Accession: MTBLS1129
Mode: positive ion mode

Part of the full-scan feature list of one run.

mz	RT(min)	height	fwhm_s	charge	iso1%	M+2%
203.223	0.28	6.9e4	2	1	10	-
128.021	0.31	1.9e5	2	-	-	-
110.008	0.31	9.2e4	2	1	11	12
187.057	0.31	6.2e4	2	1	15	12
242.002	0.31	6.2e4	2	1	26	27
130.088	0.32	1.1e5	1	1	6	-
223.026	0.33	7.9e4	1	-	-	-
207.051	0.33	6.9e4	1	-	-	-
274.877	0.33	1.7e5	1	-	-	-
258.903	0.33	1.3e5	1	-	-	-
122.926	0.33	1.2e5	1	-	-	-
478.840	0.33	1.1e5	1	-	-	-
206.887	0.33	8.5e4	1	-	-	-
494.813	0.33	8.1e4	1	-	-	-
410.853	0.33	7.6e4	1	-	-	-
190.913	0.33	6.9e4	1	-	-	-
462.866	0.33	6.4e4	1	-	-	-
235.059	0.34	6.4e4	2	-	-	-
201.936	0.34	1.1e5	1	-	-	-
222.031	0.35	4.4e5	1	-	-	-
175.122	0.35	3.9e5	2	1	6	-
104.108	0.35	4.8e5	2	1	4	-
367.143	0.35	1.8e5	1	1	7	-
206.057	0.35	1.8e5	2	-	-	-
184.077	0.36	2.7e6	1	1	5	1
184.320	0.36	6.5e4	1	-	-	-
162.115	0.36	8.1e5	2	1	6	-
130.050	0.36	1.4e5	2	1	5	-
148.060	0.36	6.7e4	2	1	5	-
98.985	0.37	1.6e5	2	-	-	-
132.079	0.38	4.7e5	2	1	4	-
288.249	0.38	8.6e4	1	1	6	-
203.152	0.38	8.2e4	2	-	-	-
116.071	0.38	7.6e4	1	1	5	-
134.119	0.39	6.4e4	2	1	5	-
144.103	0.39	6.2e4	2	-	-	-
160.134	0.40	7.9e4	1	1	5	-
204.126	0.41	3.9e5	2	1	6	-
177.960	0.42	8.2e4	8	1	2	-
84.961	0.52	7.4e5	1	-	-	-
